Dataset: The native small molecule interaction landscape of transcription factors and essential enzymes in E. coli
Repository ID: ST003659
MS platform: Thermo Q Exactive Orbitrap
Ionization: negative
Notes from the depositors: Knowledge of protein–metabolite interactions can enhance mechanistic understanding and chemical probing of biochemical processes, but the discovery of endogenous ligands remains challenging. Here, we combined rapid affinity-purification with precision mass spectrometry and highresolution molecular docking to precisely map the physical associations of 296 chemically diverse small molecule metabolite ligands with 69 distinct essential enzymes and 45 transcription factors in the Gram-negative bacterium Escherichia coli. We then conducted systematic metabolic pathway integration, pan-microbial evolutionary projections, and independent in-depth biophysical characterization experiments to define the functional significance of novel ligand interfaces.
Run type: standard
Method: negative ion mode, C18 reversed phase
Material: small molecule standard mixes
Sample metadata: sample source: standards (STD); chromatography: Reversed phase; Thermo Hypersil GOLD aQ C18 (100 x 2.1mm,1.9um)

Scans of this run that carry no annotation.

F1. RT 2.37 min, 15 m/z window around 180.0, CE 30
    178.9 Th / 54
    175.0 Th / 63
    168.9 Th / 72
    154.9 Th / 120
    150.9 Th / 61
    147.0 Th / 999
    119.0 Th / 578

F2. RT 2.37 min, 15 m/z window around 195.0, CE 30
    190.9 Th / 154
    179.0 Th / 311
    178.9 Th / 394
    177.0 Th / 142
    169.0 Th / 221
    168.9 Th / 345
    164.9 Th / 999
    155.1 Th / 307
    150.9 Th / 250
    149.0 Th / 157
    119.0 Th / 349
    105.0 Th / 242
    91.0 Th / 361
    75.0 Th / 151

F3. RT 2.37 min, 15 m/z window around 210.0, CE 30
    207.0 Th / 152
    204.0 Th / 171
    196.9 Th / 151
    192.9 Th / 239
    183.0 Th / 158
    182.0 Th / 212
    181.0 Th / 999
    179.0 Th / 235
    177.0 Th / 223
    164.9 Th / 315
    153.0 Th / 149
    144.0 Th / 260
    135.0 Th / 120
    119.0 Th / 240

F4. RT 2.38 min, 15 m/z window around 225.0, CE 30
    224.9 Th / 105
    205.0 Th / 88
    198.9 Th / 69
    197.9 Th / 68
    196.9 Th / 999
    192.9 Th / 225
    178.9 Th / 241
    177.0 Th / 91
    168.9 Th / 72
    164.9 Th / 101
    147.0 Th / 85
    131.0 Th / 95
    119.0 Th / 196
    91.0 Th / 60

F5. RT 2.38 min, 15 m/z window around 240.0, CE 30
    236.1 Th / 357
    220.9 Th / 560
    211.0 Th / 461
    206.9 Th / 599
    205.0 Th / 847
    196.9 Th / 673
    192.9 Th / 999
    177.0 Th / 628
    164.9 Th / 360
    147.0 Th / 697
    133.0 Th / 470
    119.0 Th / 992
    103.0 Th / 468
    80.0 Th / 617

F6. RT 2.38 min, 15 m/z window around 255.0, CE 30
    255.2 Th / 158
    248.9 Th / 175
    232.9 Th / 251
    220.9 Th / 639
    210.9 Th / 192
    205.0 Th / 149
    192.9 Th / 273
    175.0 Th / 275
    147.0 Th / 999
    133.0 Th / 179
    131.0 Th / 207
    121.0 Th / 110
    119.0 Th / 616
    103.0 Th / 207

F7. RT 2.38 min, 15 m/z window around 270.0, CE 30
    248.9 Th / 260
    220.9 Th / 206
    192.9 Th / 122
    175.0 Th / 502
    147.0 Th / 999
    133.0 Th / 67
    119.0 Th / 393

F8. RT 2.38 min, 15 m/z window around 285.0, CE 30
    285.1 Th / 301
    280.9 Th / 112
    236.9 Th / 108
    220.9 Th / 94
    208.9 Th / 99
    183.0 Th / 132
    175.0 Th / 578
    161.0 Th / 134
    147.0 Th / 999
    133.0 Th / 215
    131.0 Th / 224
    121.0 Th / 111
    119.0 Th / 227
    80.0 Th / 88

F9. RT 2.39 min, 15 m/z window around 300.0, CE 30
    299.1 Th / 46
    278.9 Th / 78
    175.0 Th / 737
    147.0 Th / 999
    119.0 Th / 151

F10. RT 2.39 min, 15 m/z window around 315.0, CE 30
    298.9 Th / 415
    294.9 Th / 681
    287.5 Th / 322
    278.9 Th / 486
    266.9 Th / 760
    264.9 Th / 975
    238.9 Th / 603
    236.9 Th / 917
    192.9 Th / 371
    175.0 Th / 461
    151.0 Th / 386
    147.0 Th / 999
    119.0 Th / 631
    91.8 Th / 356

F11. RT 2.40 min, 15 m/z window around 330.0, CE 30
    326.9 Th / 315
    324.9 Th / 340
    322.9 Th / 999
    308.9 Th / 389
    306.9 Th / 798
    298.9 Th / 395
    294.9 Th / 610
    280.9 Th / 412
    278.9 Th / 929
    266.9 Th / 683
    250.9 Th / 493
    238.9 Th / 459
    220.9 Th / 358
    147.0 Th / 425

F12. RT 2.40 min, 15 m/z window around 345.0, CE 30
    334.9 Th / 467
    322.9 Th / 557
    312.9 Th / 296
    278.9 Th / 315
    266.9 Th / 547
    250.7 Th / 247
    238.9 Th / 318
    238.9 Th / 288
    147.0 Th / 999
    119.0 Th / 233
    91.5 Th / 237
    83.6 Th / 224
    62.8 Th / 234
    54.2 Th / 189

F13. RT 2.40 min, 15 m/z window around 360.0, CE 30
    356.9 Th / 261
    354.9 Th / 486
    350.9 Th / 314
    334.9 Th / 621
    326.9 Th / 461
    306.9 Th / 999
    298.9 Th / 311
    294.9 Th / 443
    278.9 Th / 346
    266.9 Th / 260
    206.9 Th / 479
    205.0 Th / 409
    175.0 Th / 392
    147.0 Th / 691

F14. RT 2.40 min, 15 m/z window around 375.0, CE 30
    350.9 Th / 631
    322.9 Th / 575
    294.9 Th / 999
    266.9 Th / 798
    250.9 Th / 333
    246.9 Th / 225
    238.9 Th / 233
    222.9 Th / 325
    220.9 Th / 308
    175.0 Th / 283
    149.0 Th / 249
    147.0 Th / 560
    119.0 Th / 282
    91.8 Th / 237

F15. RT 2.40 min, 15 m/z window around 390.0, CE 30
    354.9 Th / 333
    322.9 Th / 263
    294.9 Th / 343
    266.9 Th / 316
    248.9 Th / 233
    232.9 Th / 432
    220.9 Th / 263
    215.7 Th / 217
    205.0 Th / 298
    180.9 Th / 205
    175.0 Th / 796
    147.0 Th / 999
    131.0 Th / 300
    119.0 Th / 372

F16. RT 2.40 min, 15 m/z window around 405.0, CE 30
    382.9 Th / 135
    378.9 Th / 115
    354.9 Th / 137
    350.9 Th / 153
    278.9 Th / 144
    276.9 Th / 245
    255.1 Th / 99
    250.9 Th / 130
    248.9 Th / 383
    246.9 Th / 149
    220.9 Th / 366
    175.0 Th / 821
    147.0 Th / 999
    119.0 Th / 215

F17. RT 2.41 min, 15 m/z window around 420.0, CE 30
    372.5 Th / 171
    360.5 Th / 178
    300.2 Th / 190
    276.9 Th / 179
    175.0 Th / 585
    147.0 Th / 999
    77.1 Th / 160
    73.4 Th / 140
    65.4 Th / 157
    51.9 Th / 137

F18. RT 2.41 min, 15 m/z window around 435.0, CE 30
    410.9 Th / 236
    382.9 Th / 313
    354.9 Th / 222
    331.4 Th / 189
    276.2 Th / 155
    264.9 Th / 206
    175.2 Th / 159
    175.0 Th / 999
    147.0 Th / 971
    131.6 Th / 175
    131.1 Th / 162
    119.0 Th / 171
    94.5 Th / 161
    72.8 Th / 149

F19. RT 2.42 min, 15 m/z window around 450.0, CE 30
    393.7 Th / 495
    363.4 Th / 547
    355.7 Th / 577
    293.5 Th / 586
    206.5 Th / 549
    155.9 Th / 548
    147.0 Th / 999
    119.0 Th / 494
    101.7 Th / 535
    97.0 Th / 433
    85.7 Th / 478
    84.0 Th / 421
    79.1 Th / 421
    64.8 Th / 421

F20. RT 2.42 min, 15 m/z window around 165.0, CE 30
    150.9 Th / 165
    150.1 Th / 721
    147.0 Th / 375
    138.1 Th / 209
    136.9 Th / 140
    133.0 Th / 788
    131.0 Th / 250
    122.1 Th / 398
    119.0 Th / 999
    108.0 Th / 158
    105.0 Th / 306
    103.0 Th / 228
    91.0 Th / 130
    69.0 Th / 325

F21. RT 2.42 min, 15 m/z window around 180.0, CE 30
    178.9 Th / 51
    175.0 Th / 72
    168.9 Th / 86
    154.9 Th / 118
    150.9 Th / 63
    147.0 Th / 999
    119.0 Th / 575

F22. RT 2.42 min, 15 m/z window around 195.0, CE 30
    190.9 Th / 188
    182.9 Th / 194
    179.0 Th / 327
    178.9 Th / 488
    169.0 Th / 342
    168.9 Th / 587
    164.9 Th / 999
    161.0 Th / 204
    155.1 Th / 259
    150.9 Th / 287
    149.0 Th / 274
    119.0 Th / 344
    105.0 Th / 282
    91.0 Th / 376

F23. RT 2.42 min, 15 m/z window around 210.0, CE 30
    204.0 Th / 102
    196.9 Th / 171
    192.9 Th / 208
    183.0 Th / 224
    182.0 Th / 190
    181.0 Th / 999
    179.0 Th / 231
    177.0 Th / 238
    164.9 Th / 284
    163.0 Th / 107
    153.0 Th / 205
    144.0 Th / 102
    144.0 Th / 229
    119.0 Th / 235

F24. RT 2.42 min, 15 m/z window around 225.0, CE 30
    224.9 Th / 82
    210.9 Th / 66
    205.0 Th / 88
    198.9 Th / 77
    197.9 Th / 69
    196.9 Th / 999
    192.9 Th / 222
    179.0 Th / 61
    178.9 Th / 341
    177.0 Th / 108
    168.9 Th / 71
    164.9 Th / 139
    147.0 Th / 89
    119.0 Th / 151

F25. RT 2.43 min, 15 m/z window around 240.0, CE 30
    220.9 Th / 654
    219.0 Th / 441
    211.0 Th / 394
    206.9 Th / 579
    205.0 Th / 876
    196.9 Th / 793
    192.9 Th / 999
    177.0 Th / 421
    147.0 Th / 785
    133.0 Th / 508
    131.0 Th / 417
    119.0 Th / 967
    103.0 Th / 595
    80.0 Th / 331

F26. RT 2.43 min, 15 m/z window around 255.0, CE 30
    255.2 Th / 163
    248.9 Th / 211
    232.9 Th / 262
    220.9 Th / 719
    210.9 Th / 213
    205.0 Th / 170
    192.9 Th / 396
    175.0 Th / 305
    164.9 Th / 132
    147.0 Th / 999
    133.0 Th / 225
    131.0 Th / 260
    119.0 Th / 711
    103.0 Th / 324

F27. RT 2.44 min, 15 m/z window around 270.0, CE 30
    248.9 Th / 255
    220.9 Th / 227
    192.9 Th / 148
    175.0 Th / 483
    161.0 Th / 40
    147.0 Th / 999
    133.0 Th / 83
    119.0 Th / 357

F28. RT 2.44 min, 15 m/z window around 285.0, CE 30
    285.1 Th / 239
    283.3 Th / 100
    280.9 Th / 116
    236.9 Th / 90
    220.9 Th / 111
    183.0 Th / 182
    175.0 Th / 591
    161.0 Th / 116
    159.0 Th / 122
    147.0 Th / 999
    133.0 Th / 210
    131.0 Th / 225
    121.0 Th / 84
    119.0 Th / 226

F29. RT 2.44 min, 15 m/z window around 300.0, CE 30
    299.1 Th / 68
    278.9 Th / 59
    250.9 Th / 50
    183.0 Th / 44
    175.0 Th / 676
    147.0 Th / 999
    119.0 Th / 181

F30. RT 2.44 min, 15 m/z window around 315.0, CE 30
    298.9 Th / 346
    294.9 Th / 975
    278.9 Th / 509
    266.9 Th / 933
    264.9 Th / 316
    264.9 Th / 623
    238.9 Th / 351
    236.9 Th / 999
    187.1 Th / 302
    175.0 Th / 441
    168.5 Th / 330
    147.0 Th / 742
    127.3 Th / 356
    91.8 Th / 304

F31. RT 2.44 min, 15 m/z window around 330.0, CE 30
    326.9 Th / 451
    322.9 Th / 952
    308.9 Th / 506
    306.9 Th / 686
    298.9 Th / 764
    296.9 Th / 661
    294.9 Th / 999
    278.9 Th / 932
    266.9 Th / 942
    250.9 Th / 716
    238.9 Th / 494
    192.9 Th / 446
    147.0 Th / 621
    119.0 Th / 743

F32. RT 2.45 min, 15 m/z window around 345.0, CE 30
    326.9 Th / 553
    322.9 Th / 589
    306.9 Th / 460
    296.9 Th / 320
    294.9 Th / 999
    290.9 Th / 300
    278.9 Th / 742
    266.9 Th / 701
    250.9 Th / 508
    244.3 Th / 286
    220.9 Th / 444
    194.9 Th / 320
    147.0 Th / 519
    111.0 Th / 289

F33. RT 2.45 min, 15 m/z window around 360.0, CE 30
    350.9 Th / 368
    334.9 Th / 999
    324.9 Th / 477
    322.9 Th / 560
    306.9 Th / 697
    294.9 Th / 426
    278.9 Th / 537
    276.8 Th / 349
    250.9 Th / 381
    236.9 Th / 407
    234.9 Th / 357
    147.0 Th / 605
    105.0 Th / 398
    91.8 Th / 653

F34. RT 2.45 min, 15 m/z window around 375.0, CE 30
    350.9 Th / 467
    322.9 Th / 583
    294.9 Th / 999
    266.9 Th / 685
    250.9 Th / 209
    238.9 Th / 138
    222.9 Th / 329
    220.9 Th / 174
    218.9 Th / 157
    175.0 Th / 294
    149.0 Th / 272
    147.0 Th / 401
    121.0 Th / 177
    91.8 Th / 227

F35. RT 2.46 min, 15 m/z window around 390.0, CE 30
    382.9 Th / 312
    378.9 Th / 225
    322.9 Th / 332
    294.9 Th / 334
    266.9 Th / 226
    260.9 Th / 227
    232.9 Th / 577
    220.9 Th / 197
    205.0 Th / 264
    175.0 Th / 633
    147.0 Th / 999
    121.0 Th / 212
    119.0 Th / 228
    103.0 Th / 183

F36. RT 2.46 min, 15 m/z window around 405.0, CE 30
    397.6 Th / 118
    382.9 Th / 172
    360.9 Th / 103
    276.9 Th / 346
    266.9 Th / 132
    248.9 Th / 270
    220.9 Th / 218
    192.5 Th / 105
    175.0 Th / 649
    149.0 Th / 120
    147.0 Th / 999
    119.0 Th / 285
    92.7 Th / 101
    91.8 Th / 184

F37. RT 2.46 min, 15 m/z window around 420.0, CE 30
    405.2 Th / 269
    338.5 Th / 191
    297.1 Th / 208
    273.1 Th / 204
    211.5 Th / 198
    175.0 Th / 804
    147.0 Th / 999
    139.3 Th / 187
    106.2 Th / 202
    54.4 Th / 168
    51.0 Th / 174

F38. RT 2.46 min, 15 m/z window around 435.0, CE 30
    376.0 Th / 167
    328.9 Th / 221
    235.6 Th / 173
    175.0 Th / 980
    172.2 Th / 165
    147.0 Th / 999
    120.5 Th / 151
    119.0 Th / 196
    109.0 Th / 150
    99.6 Th / 177
    89.9 Th / 144
    85.9 Th / 152
    66.3 Th / 152
    54.8 Th / 148

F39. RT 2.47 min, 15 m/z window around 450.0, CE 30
    201.8 Th / 512
    175.0 Th / 612
    147.0 Th / 999
    143.9 Th / 520
    78.5 Th / 467
    59.7 Th / 523
    52.0 Th / 404
    50.3 Th / 422

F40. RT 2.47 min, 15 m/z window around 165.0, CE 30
    150.9 Th / 155
    150.1 Th / 620
    147.0 Th / 377
    138.1 Th / 168
    136.9 Th / 137
    133.0 Th / 788
    131.0 Th / 281
    122.1 Th / 396
    119.0 Th / 999
    116.0 Th / 164
    108.0 Th / 165
    105.0 Th / 366
    103.0 Th / 259
    69.0 Th / 548

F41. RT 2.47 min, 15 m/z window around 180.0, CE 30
    178.9 Th / 45
    175.0 Th / 65
    168.9 Th / 83
    154.9 Th / 119
    150.9 Th / 58
    147.0 Th / 999
    119.0 Th / 562

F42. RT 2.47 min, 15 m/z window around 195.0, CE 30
    190.9 Th / 196
    179.0 Th / 265
    178.9 Th / 397
    177.0 Th / 225
    169.0 Th / 209
    168.9 Th / 465
    164.9 Th / 999
    161.0 Th / 234
    155.1 Th / 286
    150.9 Th / 265
    149.0 Th / 220
    119.0 Th / 306
    105.0 Th / 240
    91.0 Th / 405

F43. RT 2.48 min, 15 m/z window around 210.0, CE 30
    204.0 Th / 116
    196.9 Th / 147
    192.9 Th / 220
    183.0 Th / 188
    182.0 Th / 154
    181.0 Th / 999
    179.0 Th / 237
    177.0 Th / 159
    164.9 Th / 286
    153.0 Th / 148
    144.0 Th / 216
    119.0 Th / 184
    105.0 Th / 147
    91.0 Th / 144

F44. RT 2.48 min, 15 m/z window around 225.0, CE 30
    224.9 Th / 118
    205.0 Th / 80
    198.9 Th / 66
    197.9 Th / 51
    196.9 Th / 999
    192.9 Th / 213
    179.0 Th / 50
    178.9 Th / 292
    177.0 Th / 96
    168.9 Th / 87
    164.9 Th / 140
    150.9 Th / 59
    147.0 Th / 68
    119.0 Th / 189

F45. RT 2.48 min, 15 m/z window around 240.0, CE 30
    220.9 Th / 457
    211.0 Th / 433
    210.9 Th / 327
    206.9 Th / 485
    205.0 Th / 624
    196.9 Th / 583
    192.9 Th / 877
    179.0 Th / 310
    177.0 Th / 395
    164.9 Th / 321
    147.0 Th / 627
    133.0 Th / 419
    119.0 Th / 999
    103.0 Th / 420

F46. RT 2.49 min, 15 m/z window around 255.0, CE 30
    255.1 Th / 822
    248.9 Th / 272
    240.1 Th / 167
    232.9 Th / 280
    220.9 Th / 825
    210.9 Th / 229
    192.9 Th / 402
    175.0 Th / 345
    164.9 Th / 170
    147.0 Th / 999
    133.0 Th / 248
    131.0 Th / 215
    119.0 Th / 732
    103.0 Th / 258

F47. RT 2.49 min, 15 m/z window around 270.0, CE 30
    248.9 Th / 222
    220.9 Th / 217
    192.9 Th / 130
    175.0 Th / 468
    147.0 Th / 999
    133.0 Th / 101
    119.0 Th / 322

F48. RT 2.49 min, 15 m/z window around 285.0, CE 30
    285.1 Th / 257
    283.3 Th / 61
    248.9 Th / 93
    236.9 Th / 72
    220.9 Th / 132
    183.0 Th / 106
    175.0 Th / 488
    161.0 Th / 95
    159.0 Th / 103
    147.0 Th / 999
    133.0 Th / 212
    131.0 Th / 179
    121.0 Th / 101
    119.0 Th / 268

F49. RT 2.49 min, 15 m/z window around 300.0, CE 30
    299.1 Th / 118
    278.9 Th / 49
    250.9 Th / 52
    183.0 Th / 80
    175.0 Th / 669
    147.0 Th / 999
    119.0 Th / 174

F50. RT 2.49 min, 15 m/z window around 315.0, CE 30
    310.9 Th / 283
    306.9 Th / 296
    298.9 Th / 274
    294.9 Th / 744
    280.9 Th / 304
    278.9 Th / 522
    266.9 Th / 734
    264.9 Th / 434
    254.9 Th / 303
    236.9 Th / 999
    186.3 Th / 253
    175.0 Th / 336
    147.0 Th / 656
    119.0 Th / 290

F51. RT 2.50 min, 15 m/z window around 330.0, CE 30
    326.9 Th / 447
    322.9 Th / 896
    316.9 Th / 313
    306.9 Th / 862
    298.9 Th / 605
    296.9 Th / 323
    294.9 Th / 999
    280.9 Th / 699
    278.9 Th / 851
    266.9 Th / 689
    250.9 Th / 571
    147.0 Th / 588
    119.0 Th / 324
    59.0 Th / 290

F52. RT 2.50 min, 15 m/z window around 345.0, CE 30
    324.9 Th / 452
    322.9 Th / 901
    308.9 Th / 630
    296.9 Th / 493
    294.9 Th / 742
    278.9 Th / 603
    266.9 Th / 790
    220.9 Th / 999
    177.0 Th / 450
    166.1 Th / 438
    147.0 Th / 842
    139.1 Th / 448
    121.7 Th / 437
    119.0 Th / 586

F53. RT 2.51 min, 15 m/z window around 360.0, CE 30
    354.9 Th / 791
    334.9 Th / 752
    326.9 Th / 590
    322.9 Th / 722
    306.9 Th / 899
    296.9 Th / 627
    294.9 Th / 521
    278.9 Th / 999
    250.9 Th / 480
    206.9 Th / 811
    205.0 Th / 483
    177.0 Th / 448
    147.0 Th / 773
    119.0 Th / 472

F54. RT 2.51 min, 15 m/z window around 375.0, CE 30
    375.1 Th / 96
    350.9 Th / 63
    322.9 Th / 69
    294.9 Th / 98
    266.9 Th / 86
    256.1 Th / 163
    255.1 Th / 999
    241.1 Th / 248
    240.1 Th / 83
    213.1 Th / 43
    212.1 Th / 348
    198.1 Th / 46
    184.1 Th / 51
    147.0 Th / 67

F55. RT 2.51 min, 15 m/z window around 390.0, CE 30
    382.9 Th / 325
    350.9 Th / 485
    322.9 Th / 325
    310.9 Th / 301
    294.9 Th / 417
    266.9 Th / 326
    260.9 Th / 353
    232.9 Th / 467
    222.9 Th / 245
    175.0 Th / 815
    170.1 Th / 349
    149.0 Th / 264
    147.0 Th / 999
    91.8 Th / 329

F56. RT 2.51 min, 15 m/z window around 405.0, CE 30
    376.1 Th / 42
    375.1 Th / 258
    276.9 Th / 86
    256.1 Th / 148
    255.1 Th / 999
    248.9 Th / 70
    241.1 Th / 132
    240.1 Th / 51
    220.9 Th / 67
    212.1 Th / 257
    175.0 Th / 204
    147.0 Th / 226
    119.0 Th / 45
    91.8 Th / 41

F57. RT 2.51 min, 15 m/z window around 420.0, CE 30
    388.0 Th / 42
    375.1 Th / 74
    256.1 Th / 191
    255.1 Th / 999
    241.1 Th / 100
    230.7 Th / 45
    213.1 Th / 45
    212.1 Th / 237
    175.0 Th / 150
    170.1 Th / 86
    147.0 Th / 219
    133.0 Th / 44
    91.8 Th / 63

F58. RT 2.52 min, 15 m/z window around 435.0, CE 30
    382.9 Th / 281
    354.9 Th / 307
    328.9 Th / 167
    305.3 Th / 169
    294.3 Th / 155
    175.0 Th / 828
    147.0 Th / 999
    126.6 Th / 144
    104.9 Th / 180
    90.8 Th / 144
    62.0 Th / 757
    60.5 Th / 129
    52.7 Th / 122
    50.1 Th / 114

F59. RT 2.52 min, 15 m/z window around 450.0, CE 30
    314.3 Th / 435
    272.1 Th / 382
    170.1 Th / 595
    153.4 Th / 413
    147.0 Th / 999
    119.0 Th / 547
    115.9 Th / 374
    80.4 Th / 334
    77.5 Th / 340
    75.8 Th / 458
    59.5 Th / 314

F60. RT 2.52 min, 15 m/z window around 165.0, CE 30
    150.9 Th / 139
    150.1 Th / 615
    147.0 Th / 403
    138.1 Th / 197
    133.0 Th / 767
    131.0 Th / 257
    122.1 Th / 394
    119.0 Th / 999
    116.0 Th / 391
    108.0 Th / 145
    105.0 Th / 310
    103.0 Th / 210
    91.0 Th / 129
    69.0 Th / 754
